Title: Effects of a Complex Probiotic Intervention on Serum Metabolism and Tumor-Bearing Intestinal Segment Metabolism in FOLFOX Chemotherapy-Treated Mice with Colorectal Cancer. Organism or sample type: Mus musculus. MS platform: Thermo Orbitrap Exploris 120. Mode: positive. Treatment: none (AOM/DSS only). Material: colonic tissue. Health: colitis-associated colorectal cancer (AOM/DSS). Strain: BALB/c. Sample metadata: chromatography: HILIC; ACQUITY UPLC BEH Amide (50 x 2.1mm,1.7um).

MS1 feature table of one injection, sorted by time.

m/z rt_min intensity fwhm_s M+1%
349.096 1.99 1.6e6 4 19
506.302 1.99 1.3e6 2 -
452.277 1.99 1.1e6 3 -
878.573 1.99 1.6e5 5 -
288.217 2.00 2.0e6 3 -
452.313 2.00 1.6e6 3 28
412.305 2.00 1.0e6 3 -
124.039 2.00 9.7e5 3 -
486.295 2.00 4.1e5 3 -
470.165 2.00 3.0e5 3 -
319.161 2.00 1.9e5 3 -
315.134 2.00 1.5e5 3 -
139.123 2.00 1.3e5 31 -
179.081 2.00 1.2e5 14 -
492.285 2.02 1.7e6 3 -
289.150 2.02 9.8e5 3 -
708.394 2.02 9.4e5 2 -
128.143 2.02 8.3e5 21 -
357.117 2.02 4.6e5 3 -
422.303 2.02 4.6e5 3 -
404.142 2.02 3.7e5 12 -
214.118 2.02 2.9e5 11 -
341.143 2.02 2.7e5 3 -
174.098 2.02 2.6e5 3 -
357.188 2.02 2.4e5 12 -
479.229 2.02 2.3e5 5 -
212.054 2.02 1.6e5 3 -
925.519 2.02 1.6e5 8 -
381.126 2.02 1.5e5 6 -
395.178 2.02 1.5e5 3 -
203.048 2.02 1.4e5 6 -
112.059 2.02 1.3e5 15 -
714.506 2.02 1.3e5 5 -
240.102 2.03 2.1e6 4 14
386.290 2.03 1.5e6 4 25
107.049 2.03 6.4e5 13 -
484.277 2.03 4.4e5 3 -
500.251 2.03 4.1e5 3 -
196.080 2.03 3.3e5 3 -
382.147 2.03 3.0e5 12 -
285.098 2.03 2.0e5 9 -
672.408 2.03 1.6e5 3 -
536.336 2.03 1.5e5 3 -
718.538 2.03 1.4e5 7 -
169.061 2.03 1.3e5 19 -
227.175 2.03 1.3e5 5 -
81.045 2.03 1.3e5 21 -
482.327 2.04 2.2e6 5 -
384.274 2.04 1.5e6 3 21
426.298 2.04 1.3e6 2 -
332.164 2.04 5.7e5 4 -
374.229 2.04 5.7e5 3 -
199.108 2.04 2.7e5 15 -
242.125 2.04 2.5e5 10 -
359.290 2.04 1.7e5 3 -
168.077 2.04 1.3e5 3 -
332.218 2.05 2.0e6 5 16
198.062 2.05 9.0e5 3 -
526.387 2.05 6.1e5 3 -
392.022 2.05 3.2e5 11 -
370.173 2.05 2.7e5 4 -
354.200 2.05 2.6e5 4 -
376.047 2.05 2.2e5 13 -
178.071 2.05 2.0e5 33 -
199.180 2.05 1.4e5 38 -
393.225 2.06 6.8e5 4 25
286.201 2.06 2.1e5 5 -
416.301 2.06 1.7e5 6 -
184.144 2.06 1.5e5 20 -
311.171 2.06 1.4e5 16 -
412.282 2.07 9.7e5 3 -
540.366 2.07 8.0e5 2 -
512.371 2.07 5.9e5 3 -
88.051 2.07 3.8e5 30 -
385.343 2.07 2.9e5 4 -
172.083 2.07 2.7e5 5 -
258.108 2.07 2.1e5 3 -
541.339 2.07 1.5e5 3 -
383.327 2.08 9.1e5 3 -
344.243 2.08 4.9e5 3 -
510.356 2.08 2.8e5 5 29
326.148 2.09 1.8e6 3 -
310.174 2.09 1.6e6 3 -
160.133 2.09 8.2e5 3 -
213.160 2.09 5.5e5 3 -
185.165 2.09 2.8e5 3 -
257.149 2.09 2.6e5 3 -
457.204 2.09 2.4e5 3 -
200.085 2.09 1.3e5 5 -
360.274 2.10 1.9e6 3 19
273.048 2.10 2.9e5 3 -
149.071 2.10 2.4e5 31 -
345.177 2.10 1.8e5 6 -
367.159 2.10 1.7e5 7 -
257.074 2.10 1.6e5 3 -
83.060 2.12 2.2e6 29 -
281.150 2.12 1.5e6 3 13
358.259 2.12 8.9e5 3 19
426.322 2.12 8.2e5 3 25
512.335 2.12 5.6e5 4 -
128.082 2.12 4.5e5 26 -
293.059 2.12 4.0e5 5 -
409.199 2.12 3.8e5 3 -
304.300 2.12 3.2e5 3 -
335.222 2.12 3.2e5 6 -
146.092 2.12 2.8e5 11 -
381.311 2.12 2.3e5 3 -
317.211 2.12 2.1e5 3 -
298.114 2.12 1.7e5 3 -
135.092 2.12 1.6e5 16 -
275.277 2.12 1.3e5 28 -
342.239 2.13 7.9e5 10 18
113.046 2.13 4.3e5 30 -
99.055 2.13 3.4e5 32 -
129.066 2.13 2.7e5 20 -
113.071 2.13 2.3e5 33 -
123.055 2.13 1.6e5 22 -
216.113 2.13 1.5e5 4 -
150.055 2.13 1.4e5 24 -
152.057 2.14 3.4e5 6 -
97.040 2.14 2.6e5 19 -
168.065 2.14 1.7e5 19 -
379.296 2.15 9.3e5 3 -
148.039 2.15 3.4e5 30 -
362.207 2.15 2.5e5 4 -
101.107 2.15 2.3e5 21 -
306.147 2.15 2.0e5 4 -
208.918 2.15 1.9e5 9 -
152.118 2.15 1.3e5 16 -
191.048 2.16 1.4e6 3 -
108.055 2.16 9.6e5 19 -
107.967 2.16 6.6e5 28 -
70.029 2.16 4.8e5 19 -
123.941 2.16 4.7e5 27 -
139.915 2.16 3.8e5 28 -
456.332 2.16 1.8e5 3 -
272.186 2.16 1.7e5 4 -
110.071 2.16 1.5e5 32 -
119.064 2.16 1.3e5 4 -
111.055 2.17 2.0e6 30 -
163.050 2.17 1.1e6 32 -
120.056 2.17 4.7e5 26 -
87.055 2.17 3.5e5 28 -
126.102 2.17 2.8e5 47 -
259.140 2.17 1.7e5 9 -
202.097 2.19 8.9e5 3 -
185.071 2.19 6.3e5 3 -
87.092 2.19 3.4e5 13 -
360.228 2.19 3.1e5 3 -
345.144 2.19 2.8e5 3 34
231.134 2.19 2.5e5 13 -
330.228 2.19 2.5e5 5 -
125.071 2.19 2.0e5 36 -
275.160 2.19 1.6e5 3 -
131.081 2.19 1.4e5 26 -
367.138 2.19 1.4e5 11 -
215.139 2.19 1.3e5 3 -
237.123 2.20 1.2e6 3 11
524.371 2.20 9.3e5 3 30
329.182 2.20 3.7e5 10 -
190.144 2.20 2.2e5 4 -
135.066 2.20 1.8e5 8 -
213.123 2.20 1.8e5 13 -
180.102 2.20 1.7e5 29 -
222.087 2.20 1.2e5 9 -
84.064 2.20 1.2e5 28 -
155.129 2.21 9.1e5 32 -
150.077 2.21 7.6e5 4 -
512.174 2.21 5.3e5 3 25
509.160 2.21 5.0e5 3 -
357.152 2.21 5.0e5 4 -
120.081 2.21 4.1e5 4 -
367.026 2.21 3.2e5 4 -
351.052 2.21 3.0e5 3 -
326.083 2.21 1.9e5 3 -
267.072 2.21 1.9e5 18 -
493.281 2.21 1.5e5 3 -
245.090 2.21 1.5e5 3 -
113.107 2.21 1.4e5 23 -
342.061 2.21 1.4e5 3 -
452.005 2.21 1.3e5 3 -
348.066 2.21 1.2e5 3 -
137.107 2.21 1.2e5 29 -
332.243 2.22 2.3e6 3 -
88.087 2.22 9.7e5 4 -
318.202 2.22 3.7e5 4 -
498.356 2.23 7.1e5 4 -
144.065 2.23 2.0e5 6 -
160.133 2.24 4.7e5 4 -
258.170 2.24 3.7e5 4 -
205.982 2.24 2.3e5 6 -
190.009 2.24 1.9e5 6 -
344.243 2.24 1.5e5 3 -
99.092 2.26 1.0e6 19 -
102.066 2.26 9.6e5 15 -
122.081 2.26 8.2e5 32 -
346.259 2.26 3.7e5 3 -
315.109 2.26 2.5e5 25 -
274.176 2.26 2.5e5 4 -
89.115 2.26 2.1e5 25 -
